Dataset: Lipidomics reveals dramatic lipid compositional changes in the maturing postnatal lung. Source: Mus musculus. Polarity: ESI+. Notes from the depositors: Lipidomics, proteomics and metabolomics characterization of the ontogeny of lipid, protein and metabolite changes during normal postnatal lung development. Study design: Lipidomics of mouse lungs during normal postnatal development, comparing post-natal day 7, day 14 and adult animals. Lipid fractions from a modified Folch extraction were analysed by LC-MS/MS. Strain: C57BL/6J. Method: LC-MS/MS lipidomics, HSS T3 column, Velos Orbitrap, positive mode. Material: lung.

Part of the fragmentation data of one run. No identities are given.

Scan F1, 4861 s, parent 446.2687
| mass | Relative intensity |
| :--- | :--- |
| 430.0459 | 1.00 |
| 429.2809 | 0.81 |
| 428.3327 | 0.60 |
| 427.3260 | 0.06 |
| 416.8982 | 0.13 |
| 411.2099 | 0.14 |
| 410.3000 | 0.08 |
| 402.3425 | 0.06 |
| 393.8579 | 0.06 |
| 389.2641 | 0.06 |
| 387.2719 | 0.14 |
| 386.3101 | 0.20 |
| 377.3759 | 0.07 |
| 342.1558 | 0.10 |
| 307.1963 | 0.10 |
| 290.2617 | 0.06 |
| 288.2271 | 0.07 |
| 100.1241 | 0.09 |

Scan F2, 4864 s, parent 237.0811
| mass | Relative intensity |
| :--- | :--- |
| 196.0381 | 0.87 |
| 195.0349 | 0.46 |
| 179.8898 | 0.03 |
| 178.1217 | 0.09 |
| 134.9780 | 0.04 |
| 117.9708 | 0.49 |
| 116.9674 | 1.00 |

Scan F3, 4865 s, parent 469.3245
| mass | Relative intensity |
| :--- | :--- |
| 452.3354 | 0.34 |
| 451.3188 | 1.00 |
| 433.4434 | 0.10 |
| 427.4010 | 0.10 |
| 411.2630 | 0.22 |
| 410.4546 | 0.12 |
| 409.4040 | 0.31 |
| 395.3563 | 0.08 |
| 381.2621 | 0.08 |
| 359.1784 | 0.08 |
| 339.2314 | 0.09 |
| 330.2348 | 0.11 |
| 329.2148 | 0.36 |
| 321.2740 | 0.11 |
| 295.9711 | 0.07 |
| 285.2717 | 0.07 |
| 253.1775 | 0.06 |
| 171.1909 | 0.07 |

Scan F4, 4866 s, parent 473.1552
| mass | Relative intensity |
| :--- | :--- |
| 417.2165 | 0.17 |
| 361.1545 | 0.18 |
| 305.0936 | 0.03 |
| 237.0817 | 0.26 |
| 195.0347 | 1.00 |
| 116.9673 | 0.23 |
| 103.0748 | 0.11 |

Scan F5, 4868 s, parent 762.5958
| mass | Relative intensity |
| :--- | :--- |
| 745.6791 | 0.05 |
| 744.6355 | 0.12 |
| 719.5216 | 0.12 |
| 704.3956 | 0.03 |
| 663.4200 | 0.58 |
| 621.5760 | 0.13 |
| 607.4077 | 0.05 |
| 545.5028 | 0.03 |
| 186.0323 | 0.05 |
| 184.9890 | 0.10 |
| 183.9728 | 1.00 |

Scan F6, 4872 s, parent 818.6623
| mass | Relative intensity |
| :--- | :--- |
| 802.7863 | 0.19 |
| 801.7927 | 0.20 |
| 776.5222 | 0.08 |
| 761.6910 | 0.08 |
| 760.5785 | 0.06 |
| 759.6410 | 0.04 |
| 678.6069 | 0.12 |
| 664.4421 | 0.07 |
| 634.7133 | 0.04 |
| 602.5972 | 0.12 |
| 601.5593 | 0.04 |
| 548.5023 | 0.04 |
| 522.5314 | 0.07 |
| 520.4718 | 0.06 |
| 185.9800 | 0.03 |
| 185.0047 | 0.20 |
| 184.0114 | 1.00 |

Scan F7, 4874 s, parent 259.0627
| mass | Relative intensity |
| :--- | :--- |
| 242.1506 | 0.12 |
| 241.2202 | 1.00 |
| 217.1513 | 0.47 |
| 216.1516 | 0.14 |
| 203.1698 | 0.22 |
| 202.0725 | 0.21 |
| 201.1071 | 0.25 |
| 200.0718 | 0.29 |
| 199.1688 | 0.35 |
| 198.1118 | 0.18 |
| 185.1268 | 0.16 |
| 180.9717 | 0.09 |
| 178.1275 | 0.12 |
| 171.1964 | 0.08 |
| 162.1422 | 0.09 |
| 161.1566 | 0.08 |
| 125.0316 | 0.12 |
| 115.0618 | 0.08 |

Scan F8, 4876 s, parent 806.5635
| mass | Relative intensity |
| :--- | :--- |
| 789.7477 | 0.07 |
| 788.7141 | 0.13 |
| 763.5067 | 0.04 |
| 748.5333 | 0.87 |
| 747.5470 | 0.60 |
| 746.5155 | 0.10 |
| 683.7367 | 0.27 |
| 682.6896 | 1.00 |
| 665.6720 | 0.19 |
| 661.6381 | 0.04 |
| 623.5578 | 0.11 |
| 551.3612 | 0.04 |
| 535.5646 | 0.05 |
| 420.3614 | 0.06 |
| 415.3603 | 0.04 |
| 392.3784 | 0.11 |
| 390.3428 | 0.11 |
| 184.0248 | 0.94 |

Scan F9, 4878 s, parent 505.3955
| mass | Relative intensity |
| :--- | :--- |
| 489.2090 | 0.12 |
| 488.3721 | 0.40 |
| 487.3524 | 1.00 |
| 469.3474 | 0.06 |
| 461.3345 | 0.06 |
| 459.5436 | 0.11 |
| 447.1660 | 0.27 |
| 446.2206 | 0.09 |
| 445.3383 | 0.25 |
| 443.1333 | 0.07 |
| 431.2879 | 0.08 |
| 429.3490 | 0.06 |
| 422.3147 | 0.06 |
| 416.0630 | 0.07 |
| 405.4670 | 0.06 |
| 364.0880 | 0.09 |
| 363.3848 | 0.06 |
| 185.1377 | 0.07 |

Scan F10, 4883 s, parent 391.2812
| mass | Relative intensity |
| :--- | :--- |
| 374.2830 | 0.04 |
| 373.2379 | 0.12 |
| 331.1768 | 0.03 |
| 279.0691 | 1.00 |
| 261.1713 | 0.16 |
| 167.0033 | 0.20 |
| 148.9815 | 0.84 |
| 113.1454 | 0.32 |
| 71.1028 | 0.13 |

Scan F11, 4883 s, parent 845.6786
| mass | Relative intensity |
| :--- | :--- |
| 828.8141 | 0.08 |
| 827.8448 | 0.14 |
| 704.7245 | 0.04 |
| 184.9881 | 0.22 |
| 184.0130 | 1.00 |

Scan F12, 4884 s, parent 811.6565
| mass | Relative intensity |
| :--- | :--- |
| 793.6497 | 0.18 |
| 753.6101 | 0.16 |
| 752.6244 | 0.38 |
| 751.5125 | 0.06 |
| 628.5775 | 0.06 |
| 618.0044 | 0.03 |
| 538.4950 | 0.03 |
| 184.8567 | 0.07 |
| 183.9491 | 1.00 |

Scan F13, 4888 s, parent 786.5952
| mass | Relative intensity |
| :--- | :--- |
| 768.6866 | 0.12 |
| 743.5127 | 0.08 |
| 727.5249 | 0.04 |
| 645.5555 | 0.10 |
| 184.0077 | 1.00 |

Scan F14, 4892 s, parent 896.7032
| mass | Relative intensity |
| :--- | :--- |
| 879.7705 | 1.00 |
| 878.7717 | 0.11 |
| 861.9354 | 0.06 |
| 838.6903 | 0.05 |
| 837.6793 | 0.07 |
| 811.6580 | 0.10 |
| 711.6095 | 0.05 |
| 623.4993 | 0.32 |
| 601.5533 | 0.07 |
| 599.5176 | 0.26 |
| 597.5637 | 0.12 |
| 577.6536 | 0.07 |
| 575.5954 | 0.23 |
| 551.5168 | 0.64 |
| 549.5663 | 0.05 |
| 313.3625 | 0.04 |
| 311.2028 | 0.05 |
| 184.0044 | 0.33 |

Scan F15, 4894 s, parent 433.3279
| mass | Relative intensity |
| :--- | :--- |
| 210.9485 | 0.18 |
| 208.9516 | 0.13 |
| 149.0224 | 0.28 |
| 98.9837 | 1.00 |

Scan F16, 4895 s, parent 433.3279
| mass | Relative intensity |
| :--- | :--- |
| 424.8906 | 0.08 |
| 416.2284 | 0.19 |
| 415.1927 | 0.42 |
| 375.2358 | 0.09 |
| 322.8792 | 0.59 |
| 321.8448 | 0.09 |
| 320.8816 | 0.74 |
| 318.9700 | 0.07 |
| 307.1656 | 0.38 |
| 293.0948 | 0.34 |
| 289.0593 | 0.88 |
| 275.0293 | 1.00 |
| 210.9750 | 0.10 |
| 148.9502 | 0.13 |
| 141.0613 | 0.53 |
| 127.0202 | 0.63 |
| 99.1314 | 0.16 |
| 85.0760 | 0.30 |

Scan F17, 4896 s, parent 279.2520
| mass | Relative intensity |
| :--- | :--- |
| 279.2546 | 0.82 |
| 262.2263 | 0.21 |
| 236.2104 | 0.76 |
| 222.1950 | 0.56 |
| 207.1840 | 0.55 |
| 179.1530 | 0.15 |
| 178.1577 | 0.08 |
| 167.1530 | 0.08 |
| 165.1375 | 0.08 |
| 164.1422 | 1.00 |
| 153.1376 | 0.22 |
| 150.1267 | 0.37 |
| 149.0223 | 0.09 |
| 141.1377 | 0.07 |
| 139.1221 | 0.29 |
| 138.1268 | 0.37 |
| 124.1113 | 0.81 |
| 98.0959 | 0.11 |

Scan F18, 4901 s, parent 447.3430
| mass | Relative intensity |
| :--- | :--- |
| 432.1067 | 0.05 |
| 431.2625 | 0.07 |
| 430.3774 | 0.08 |
| 308.1698 | 0.33 |
| 307.1100 | 0.21 |
| 290.1225 | 1.00 |
| 289.1268 | 0.62 |
| 288.0183 | 0.03 |
| 149.0240 | 0.07 |
| 142.1103 | 0.35 |
| 141.0867 | 0.76 |
| 100.1274 | 0.07 |
| 99.0735 | 0.21 |
| 85.1097 | 0.26 |

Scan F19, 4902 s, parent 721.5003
| mass | Relative intensity |
| :--- | :--- |
| 704.6084 | 0.15 |
| 703.7173 | 0.54 |
| 702.9491 | 0.15 |
| 675.5316 | 0.07 |
| 663.5404 | 0.11 |
| 661.4985 | 0.15 |
| 647.3296 | 0.16 |
| 623.5334 | 0.10 |
| 597.5971 | 0.16 |
| 591.4719 | 0.08 |
| 580.5870 | 0.14 |
| 573.7496 | 0.07 |
| 537.5482 | 0.14 |
| 479.4544 | 0.10 |
| 451.2982 | 0.09 |
| 337.2554 | 0.07 |
| 185.0000 | 0.21 |
| 183.9827 | 1.00 |

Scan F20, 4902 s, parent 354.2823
| mass | Relative intensity |
| :--- | :--- |
| 337.2026 | 0.35 |
| 336.3475 | 0.06 |
| 175.0623 | 0.65 |
| 103.0526 | 1.00 |

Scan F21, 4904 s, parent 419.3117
| mass | Relative intensity |
| :--- | :--- |
| 402.2911 | 0.08 |
| 401.3757 | 0.17 |
| 377.0144 | 0.06 |
| 363.0881 | 0.05 |
| 360.2077 | 0.04 |
| 293.2005 | 0.20 |
| 275.0532 | 1.00 |
| 261.1741 | 0.04 |
| 148.9399 | 0.11 |
| 141.1359 | 0.04 |
| 127.0791 | 0.59 |

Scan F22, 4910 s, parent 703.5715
| mass | Relative intensity |
| :--- | :--- |
| 686.5963 | 0.04 |
| 685.5369 | 0.26 |
| 643.4887 | 0.03 |
| 365.2423 | 0.14 |
| 364.2139 | 0.16 |
| 340.2302 | 0.03 |
| 339.2654 | 0.05 |
| 183.9671 | 1.00 |

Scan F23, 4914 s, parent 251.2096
| mass | Relative intensity |
| :--- | :--- |
| 234.1885 | 0.19 |
| 233.1500 | 0.45 |
| 209.0649 | 0.06 |
| 208.2230 | 0.06 |
| 194.0928 | 0.28 |
| 193.1558 | 0.25 |
| 192.1476 | 0.09 |
| 191.1024 | 0.37 |
| 180.0307 | 0.10 |
| 179.0931 | 0.26 |
| 163.0944 | 0.04 |
| 154.0576 | 1.00 |
| 153.1418 | 0.08 |
| 139.0468 | 0.17 |
| 138.0734 | 0.11 |
| 124.0681 | 0.15 |
| 122.9627 | 0.04 |
| 98.0980 | 0.06 |

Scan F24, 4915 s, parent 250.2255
| mass | Relative intensity |
| :--- | :--- |
| 233.1351 | 0.09 |
| 232.1272 | 0.30 |
| 208.1989 | 0.06 |
| 193.9247 | 0.05 |
| 193.1292 | 0.67 |
| 192.1898 | 0.05 |
| 190.0763 | 0.40 |
| 179.1363 | 0.37 |
| 178.1555 | 0.58 |
| 176.1096 | 0.03 |
| 153.1595 | 0.37 |
| 152.0785 | 0.03 |
| 140.0973 | 0.15 |
| 138.0851 | 1.00 |

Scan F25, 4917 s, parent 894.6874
| mass | Relative intensity |
| :--- | :--- |
| 878.8833 | 0.03 |
| 877.7412 | 0.43 |
| 876.8448 | 0.08 |
| 858.6863 | 0.04 |
| 836.7227 | 0.13 |
| 835.6793 | 1.00 |
| 834.6746 | 0.09 |
| 809.7349 | 0.24 |
| 711.6660 | 0.13 |
| 709.4774 | 0.08 |
| 649.6290 | 0.07 |
| 621.5121 | 0.07 |
| 599.5193 | 0.12 |
| 597.4995 | 0.11 |
| 575.5195 | 0.09 |
| 573.6450 | 0.06 |
| 549.5735 | 0.29 |
| 183.9547 | 0.41 |

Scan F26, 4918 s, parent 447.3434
| mass | Relative intensity |
| :--- | :--- |
| 431.1133 | 0.04 |
| 307.1476 | 0.34 |
| 289.0540 | 1.00 |
| 149.0345 | 0.04 |
| 141.0658 | 0.68 |
| 99.0505 | 0.14 |
| 85.0644 | 0.17 |

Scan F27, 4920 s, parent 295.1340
| mass | Relative intensity |
| :--- | :--- |
| 278.2209 | 0.17 |
| 277.2039 | 1.00 |
| 267.2472 | 0.06 |
| 259.1905 | 0.11 |
| 253.1355 | 0.11 |
| 252.3042 | 0.07 |
| 249.1863 | 0.12 |
| 238.2978 | 0.19 |
| 237.0487 | 0.63 |
| 236.1428 | 0.09 |
| 235.2075 | 0.23 |
| 223.1771 | 0.16 |
| 222.2032 | 0.11 |
| 207.1205 | 0.06 |
| 179.1654 | 0.06 |
| 166.0971 | 0.07 |
| 137.0995 | 0.11 |
| 123.0720 | 0.10 |

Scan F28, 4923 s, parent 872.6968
| mass | Relative intensity |
| :--- | :--- |
| 856.3979 | 0.04 |
| 855.7393 | 1.00 |
| 854.6914 | 0.08 |
| 837.8660 | 0.04 |
| 837.1705 | 0.04 |
| 814.6813 | 0.04 |
| 627.5602 | 0.06 |
| 601.5555 | 0.06 |
| 599.4614 | 0.44 |
| 577.5969 | 0.11 |
| 575.5267 | 0.42 |
| 573.5799 | 0.16 |
| 551.4995 | 0.24 |
| 549.5146 | 0.03 |
| 184.9586 | 0.08 |
| 183.9753 | 0.54 |

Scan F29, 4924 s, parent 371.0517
| mass | Relative intensity |
| :--- | :--- |
| 355.1053 | 0.69 |
| 354.1544 | 0.07 |
| 353.1591 | 0.55 |
| 352.2299 | 0.11 |
| 335.2394 | 0.07 |
| 329.0063 | 1.00 |
| 328.3835 | 0.06 |
| 313.2247 | 0.11 |
| 311.1753 | 0.15 |
| 294.9942 | 0.16 |
| 259.1224 | 0.50 |
| 243.2137 | 0.08 |
| 241.0945 | 0.18 |
| 203.1962 | 0.06 |
| 195.0371 | 0.30 |
| 147.0548 | 0.16 |
| 129.0240 | 0.14 |
| 111.0851 | 0.06 |

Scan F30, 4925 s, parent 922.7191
| mass | Relative intensity |
| :--- | :--- |
| 905.7255 | 0.94 |
| 904.8513 | 0.07 |
| 887.7836 | 0.08 |
| 863.8849 | 0.06 |
| 837.6558 | 0.97 |
| 677.7199 | 0.05 |
| 649.5421 | 0.34 |
| 625.5917 | 0.19 |
| 623.5800 | 0.22 |
| 603.5377 | 0.08 |
| 601.5718 | 0.18 |
| 599.5428 | 0.05 |
| 578.5380 | 0.04 |
| 577.5363 | 1.00 |
| 576.5068 | 0.12 |
| 575.5526 | 0.20 |
| 313.2496 | 0.07 |
| 311.2540 | 0.08 |

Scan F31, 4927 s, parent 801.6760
| mass | Relative intensity |
| :--- | :--- |
| 784.6816 | 0.07 |
| 783.7395 | 0.46 |
| 783.1238 | 0.06 |
| 759.5679 | 0.09 |
| 758.5336 | 0.13 |
| 743.4907 | 0.11 |
| 741.6592 | 0.05 |
| 725.5702 | 0.04 |
| 677.6154 | 0.04 |
| 660.6746 | 0.16 |
| 607.2643 | 0.04 |
| 523.3510 | 0.04 |
| 184.0000 | 1.00 |

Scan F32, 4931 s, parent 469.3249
| mass | Relative intensity |
| :--- | :--- |
| 460.8366 | 0.15 |
| 452.3127 | 0.35 |
| 451.3074 | 1.00 |
| 433.4083 | 0.08 |
| 427.4269 | 0.09 |
| 423.2332 | 0.08 |
| 411.2652 | 0.24 |
| 410.2266 | 0.15 |
| 409.2769 | 0.39 |
| 395.2876 | 0.07 |
| 381.3179 | 0.07 |
| 330.2099 | 0.07 |
| 329.1653 | 0.68 |
| 323.2838 | 0.07 |
| 281.1433 | 0.08 |
| 251.1742 | 0.07 |
| 171.1920 | 0.09 |
| 167.1846 | 0.07 |

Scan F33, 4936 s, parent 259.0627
| mass | Relative intensity |
| :--- | :--- |
| 242.1348 | 0.63 |
| 241.1978 | 1.00 |
| 231.1963 | 0.22 |
| 224.1035 | 0.08 |
| 223.1974 | 0.12 |
| 217.1600 | 0.39 |
| 216.1797 | 0.27 |
| 215.0657 | 0.08 |
| 213.1119 | 0.11 |
| 205.0534 | 0.08 |
| 202.2184 | 0.15 |
| 201.1860 | 0.12 |
| 200.0578 | 0.35 |
| 199.1459 | 0.16 |
| 184.1829 | 0.10 |
| 172.0623 | 0.08 |
| 161.1835 | 0.08 |
| 154.0953 | 0.10 |

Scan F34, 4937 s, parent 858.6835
| mass | Relative intensity |
| :--- | :--- |
| 841.7748 | 0.11 |
| 840.7119 | 0.28 |
| 800.5199 | 0.10 |
| 799.5975 | 0.12 |
| 798.8041 | 0.14 |
| 717.7130 | 0.11 |
| 689.8094 | 0.04 |
| 675.5873 | 0.07 |
| 630.5400 | 0.03 |
| 602.3283 | 0.12 |
| 576.5225 | 0.04 |
| 528.5411 | 0.04 |
| 478.3447 | 0.05 |
| 196.1544 | 0.03 |
| 195.1525 | 0.04 |
| 183.9969 | 1.00 |

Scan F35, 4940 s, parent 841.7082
| mass | Relative intensity |
| :--- | :--- |
| 824.6987 | 0.12 |
| 823.7421 | 0.49 |
| 794.6116 | 0.10 |
| 785.0197 | 0.06 |
| 783.6329 | 0.14 |
| 782.6296 | 0.96 |
| 781.5773 | 0.20 |
| 757.4689 | 0.08 |
| 756.6227 | 0.96 |
| 700.7931 | 0.04 |
| 695.4673 | 0.05 |
| 658.6302 | 0.12 |
| 657.6876 | 0.07 |
| 656.6741 | 0.13 |
| 567.5537 | 0.05 |
| 496.5427 | 0.07 |
| 495.4809 | 0.09 |
| 183.9734 | 1.00 |

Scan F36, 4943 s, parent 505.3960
| mass | Relative intensity |
| :--- | :--- |
| 496.9206 | 0.06 |
| 489.3502 | 0.09 |
| 488.3183 | 0.50 |
| 487.4496 | 1.00 |
| 461.6638 | 0.06 |
| 451.9515 | 0.06 |
| 448.2420 | 0.06 |
| 447.2366 | 0.24 |
| 446.2951 | 0.08 |
| 445.3724 | 0.19 |
| 433.0331 | 0.08 |
| 429.2518 | 0.06 |
| 417.1949 | 0.08 |
| 411.3225 | 0.06 |
| 406.4073 | 0.06 |
| 375.2921 | 0.14 |
| 283.0679 | 0.11 |
| 257.2946 | 0.06 |

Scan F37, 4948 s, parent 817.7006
| mass | Relative intensity |
| :--- | :--- |
| 817.6968 | 0.04 |
| 800.7054 | 0.06 |
| 799.7346 | 0.19 |
| 775.6296 | 0.04 |
| 759.5519 | 0.03 |
| 758.6261 | 0.03 |
| 677.6788 | 0.04 |
| 186.0047 | 0.05 |
| 184.9343 | 0.13 |
| 184.0031 | 1.00 |

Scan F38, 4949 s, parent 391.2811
| mass | Relative intensity |
| :--- | :--- |
| 374.2033 | 0.07 |
| 373.2083 | 0.07 |
| 331.1678 | 0.03 |
| 279.1214 | 1.00 |
| 260.9526 | 0.14 |
| 166.9524 | 0.19 |
| 148.9510 | 0.85 |
| 113.0815 | 0.28 |
| 71.0511 | 0.10 |

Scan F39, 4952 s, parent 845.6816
| mass | Relative intensity |
| :--- | :--- |
| 828.8265 | 0.11 |
| 827.6971 | 0.25 |
| 785.7152 | 0.03 |
| 704.7555 | 0.04 |
| 660.6635 | 0.04 |
| 600.4391 | 0.03 |
| 184.9222 | 0.19 |
| 183.9785 | 1.00 |

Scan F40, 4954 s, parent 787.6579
| mass | Relative intensity |
| :--- | :--- |
| 770.4066 | 0.03 |
| 769.6471 | 0.21 |
| 745.5409 | 0.04 |
| 729.6409 | 0.03 |
| 647.4984 | 0.04 |
| 646.4613 | 0.04 |
| 184.9847 | 0.05 |
| 183.9708 | 1.00 |

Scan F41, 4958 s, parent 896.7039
| mass | Relative intensity |
| :--- | :--- |
| 879.8409 | 1.00 |
| 878.7136 | 0.08 |
| 861.8013 | 0.08 |
| 838.7649 | 0.11 |
| 837.7170 | 0.14 |
| 836.8486 | 0.04 |
| 811.7623 | 0.18 |
| 625.5978 | 0.04 |
| 623.5730 | 0.25 |
| 601.6458 | 0.07 |
| 599.5033 | 0.34 |
| 597.6194 | 0.13 |
| 577.6047 | 0.12 |
| 575.5479 | 0.30 |
| 551.5941 | 0.84 |
| 549.5264 | 0.09 |
| 311.2950 | 0.07 |
| 183.9938 | 0.40 |

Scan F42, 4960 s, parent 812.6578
| mass | Relative intensity |
| :--- | :--- |
| 795.6322 | 0.07 |
| 794.7562 | 0.27 |
| 769.5907 | 0.06 |
| 755.7446 | 0.04 |
| 754.6354 | 0.14 |
| 753.5914 | 0.30 |
| 752.8553 | 0.06 |
| 728.5387 | 0.08 |
| 671.6177 | 0.11 |
| 629.7040 | 0.04 |
| 627.5807 | 0.07 |
| 618.0397 | 0.06 |
| 185.0280 | 0.15 |
| 184.0452 | 1.00 |

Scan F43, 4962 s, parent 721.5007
| mass | Relative intensity |
| :--- | :--- |
| 704.5474 | 0.07 |
| 703.5560 | 0.56 |
| 686.7687 | 0.10 |
| 663.8956 | 0.14 |
| 661.5776 | 0.30 |
| 647.5719 | 0.15 |
| 597.5866 | 0.12 |
| 591.4574 | 0.08 |
| 580.5564 | 0.12 |
| 578.7160 | 0.08 |
| 565.5808 | 0.06 |
| 549.5686 | 0.10 |
| 537.7025 | 0.20 |
| 441.4084 | 0.07 |
| 386.4053 | 0.09 |
| 337.3080 | 0.07 |
| 185.1340 | 0.14 |
| 184.1006 | 1.00 |

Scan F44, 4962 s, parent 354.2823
| mass | Relative intensity |
| :--- | :--- |
| 337.2217 | 0.28 |
| 336.3258 | 0.09 |
| 175.0891 | 0.64 |
| 103.0977 | 1.00 |

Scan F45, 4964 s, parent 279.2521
| mass | Relative intensity |
| :--- | :--- |
| 279.2549 | 0.83 |
| 262.2267 | 0.22 |
| 236.2106 | 0.75 |
| 222.1952 | 0.61 |
| 207.1841 | 0.58 |
| 179.1530 | 0.14 |
| 178.1577 | 0.08 |
| 167.1533 | 0.08 |
| 165.1376 | 0.06 |
| 164.1423 | 1.00 |
| 153.1376 | 0.25 |
| 150.1268 | 0.38 |
| 149.0223 | 0.09 |
| 141.1378 | 0.07 |
| 139.1222 | 0.32 |
| 138.1269 | 0.35 |
| 124.1114 | 0.83 |
| 98.0960 | 0.10 |

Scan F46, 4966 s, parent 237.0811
| mass | Relative intensity |
| :--- | :--- |
| 196.0381 | 1.00 |
| 195.0349 | 0.51 |
| 178.1207 | 0.04 |
| 134.9779 | 0.05 |
| 117.9707 | 0.30 |
| 116.9674 | 0.57 |

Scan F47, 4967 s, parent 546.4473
| mass | Relative intensity |
| :--- | :--- |
| 538.2419 | 0.06 |
| 536.7946 | 0.05 |
| 530.1982 | 0.11 |
| 529.3952 | 1.00 |
| 528.4206 | 0.51 |
| 511.3241 | 0.16 |
| 510.3088 | 0.06 |
| 505.6644 | 0.04 |
| 504.3963 | 0.10 |
| 489.2534 | 0.06 |
| 488.3581 | 0.16 |
| 487.3562 | 0.04 |
| 485.2798 | 0.05 |
| 447.2868 | 0.72 |
| 311.2008 | 0.07 |
| 242.7531 | 0.04 |
| 218.1447 | 0.04 |
| 156.1198 | 0.12 |

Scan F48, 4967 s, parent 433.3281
| mass | Relative intensity |
| :--- | :--- |
| 210.9487 | 0.15 |
| 208.9517 | 0.11 |
| 149.0224 | 0.22 |
| 98.9837 | 1.00 |

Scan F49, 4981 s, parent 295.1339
| mass | Relative intensity |
| :--- | :--- |
| 278.2971 | 0.15 |
| 277.1727 | 1.00 |
| 259.2584 | 0.11 |
| 253.1707 | 0.17 |
| 252.1936 | 0.12 |
| 249.1552 | 0.12 |
| 239.0724 | 0.12 |
| 238.1178 | 0.33 |
| 237.0080 | 0.86 |
| 236.1016 | 0.10 |
| 235.1277 | 0.28 |
| 223.1950 | 0.24 |
| 222.1885 | 0.11 |
| 221.1478 | 0.15 |
| 219.1727 | 0.09 |
| 209.0406 | 0.09 |
| 165.0658 | 0.07 |
| 139.1382 | 0.09 |

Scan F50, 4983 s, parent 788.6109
| mass | Relative intensity |
| :--- | :--- |
| 772.7095 | 0.07 |
| 771.5575 | 0.15 |
| 747.5482 | 0.11 |
| 746.6791 | 0.04 |
| 731.5226 | 0.07 |
| 649.6180 | 0.11 |
| 648.5601 | 0.09 |
| 185.0454 | 0.18 |
| 184.0174 | 1.00 |

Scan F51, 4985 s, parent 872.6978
| mass | Relative intensity |
| :--- | :--- |
| 855.7559 | 1.00 |
| 854.8094 | 0.11 |
| 837.7422 | 0.12 |
| 717.6063 | 0.03 |
| 687.5895 | 0.05 |
| 627.5264 | 0.04 |
| 608.6165 | 0.04 |
| 601.5657 | 0.11 |
| 599.5221 | 0.49 |
| 577.6010 | 0.12 |
| 575.4941 | 0.47 |
| 573.5552 | 0.12 |
| 551.5789 | 0.27 |
| 313.3091 | 0.03 |
| 287.2068 | 0.04 |
| 210.1656 | 0.03 |
| 184.9624 | 0.08 |
| 183.9903 | 0.75 |

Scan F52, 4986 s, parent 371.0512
| mass | Relative intensity |
| :--- | :--- |
| 355.9940 | 0.05 |
| 355.0392 | 0.58 |
| 354.3219 | 0.13 |
| 353.1696 | 0.56 |
| 352.4158 | 0.15 |
| 328.9980 | 1.00 |
| 325.3280 | 0.08 |
| 313.2362 | 0.05 |
| 311.1707 | 0.18 |
| 297.3609 | 0.05 |
| 294.9937 | 0.21 |
| 283.1054 | 0.06 |
| 268.7096 | 0.09 |
| 259.1523 | 0.54 |
| 241.1353 | 0.16 |
| 195.0205 | 0.29 |
| 147.0251 | 0.18 |
| 129.0208 | 0.20 |

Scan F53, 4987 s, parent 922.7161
| mass | Relative intensity |
| :--- | :--- |
| 905.8005 | 0.91 |
| 905.0122 | 0.06 |
| 887.7972 | 0.09 |
| 863.7946 | 0.05 |
| 837.8184 | 0.69 |
| 651.5057 | 0.04 |
| 649.6389 | 0.31 |
| 627.7205 | 0.06 |
| 625.6410 | 0.15 |
| 623.5884 | 0.17 |
| 608.5952 | 0.05 |
| 603.6829 | 0.07 |
| 601.6210 | 0.19 |
| 577.5333 | 1.00 |
| 575.5389 | 0.21 |
| 313.2216 | 0.07 |
| 311.3559 | 0.09 |
| 293.1736 | 0.04 |

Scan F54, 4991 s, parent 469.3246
| mass | Relative intensity |
| :--- | :--- |
| 469.3217 | 1.00 |
| 460.9425 | 0.01 |
| 452.4256 | 0.03 |
| 451.2682 | 0.11 |
| 433.3972 | 0.01 |
| 427.2735 | 0.01 |
| 425.3022 | 0.02 |
| 411.2430 | 0.03 |
| 410.1950 | 0.02 |
| 409.2746 | 0.04 |
| 395.2864 | 0.01 |
| 381.1647 | 0.01 |
| 339.1607 | 0.01 |
| 337.0647 | 0.01 |
| 330.1446 | 0.01 |
| 329.1832 | 0.05 |
| 269.2391 | 0.01 |
| 213.0180 | 0.01 |

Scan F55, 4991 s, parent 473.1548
| mass | Relative intensity |
| :--- | :--- |
| 417.2163 | 0.21 |
| 361.1534 | 0.14 |
| 305.0901 | 0.04 |
| 237.0815 | 0.41 |
| 195.0348 | 1.00 |
| 116.9673 | 0.17 |
| 103.0748 | 0.11 |

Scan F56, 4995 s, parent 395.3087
| mass | Relative intensity |
| :--- | :--- |
| 378.3668 | 0.31 |
| 377.3198 | 1.00 |
| 368.1565 | 0.07 |
| 359.4143 | 0.13 |
| 353.2946 | 0.06 |
| 351.2839 | 0.08 |
| 349.3308 | 0.08 |
| 338.2762 | 0.09 |
| 337.1563 | 0.12 |
| 336.2238 | 0.08 |
| 335.1426 | 0.22 |
| 323.2131 | 0.06 |
| 321.2712 | 0.07 |
| 295.9117 | 0.07 |
| 267.2249 | 0.06 |
| 223.1133 | 0.06 |
| 193.2239 | 0.07 |
| 179.1396 | 0.06 |

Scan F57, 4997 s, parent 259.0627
| mass | Relative intensity |
| :--- | :--- |
| 242.0710 | 0.50 |
| 241.1397 | 1.00 |
| 229.1053 | 0.15 |
| 217.1168 | 0.61 |
| 216.1657 | 0.16 |
| 214.0968 | 0.13 |
| 203.1765 | 0.15 |
| 202.1651 | 0.21 |
| 201.1412 | 0.11 |
| 200.0417 | 0.28 |
| 199.0948 | 0.34 |
| 196.1121 | 0.11 |
| 189.1041 | 0.12 |
| 172.1699 | 0.10 |
| 151.1679 | 0.11 |
| 139.1643 | 0.11 |
| 137.1037 | 0.13 |
| 59.0362 | 0.11 |

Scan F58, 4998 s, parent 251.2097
| mass | Relative intensity |
| :--- | :--- |
| 234.0779 | 0.36 |
| 233.0952 | 0.56 |
| 215.2324 | 0.09 |
| 209.0648 | 0.12 |
| 208.1407 | 0.13 |
| 195.1407 | 0.09 |
| 194.1715 | 0.50 |
| 193.1092 | 0.35 |
| 192.0796 | 0.14 |
| 191.1128 | 0.69 |
| 180.1263 | 0.14 |
| 179.1584 | 0.30 |
| 175.0433 | 0.08 |
| 154.0608 | 1.00 |
| 153.1547 | 0.15 |
| 139.0016 | 0.40 |
| 138.1345 | 0.12 |
| 124.0978 | 0.15 |

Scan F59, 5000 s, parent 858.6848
| mass | Relative intensity |
| :--- | :--- |
| 840.8414 | 0.19 |
| 829.0031 | 0.04 |
| 800.6616 | 0.10 |
| 799.6123 | 0.27 |
| 798.4818 | 0.05 |
| 734.8043 | 0.03 |
| 721.5564 | 0.04 |
| 717.7329 | 0.10 |
| 675.6067 | 0.07 |
| 601.8204 | 0.06 |
| 600.5093 | 0.04 |
| 576.5121 | 0.05 |
| 537.5400 | 0.04 |
| 183.9930 | 1.00 |

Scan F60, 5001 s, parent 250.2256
| mass | Relative intensity |
| :--- | :--- |
| 233.0797 | 0.13 |
| 232.1029 | 0.16 |
| 208.0832 | 0.06 |
| 193.1013 | 0.44 |
| 192.1777 | 0.04 |
| 190.0572 | 0.43 |
| 179.1200 | 0.36 |
| 178.1365 | 0.50 |
| 166.0661 | 0.03 |
| 153.0779 | 0.20 |
| 140.0538 | 0.21 |
| 138.0796 | 1.00 |
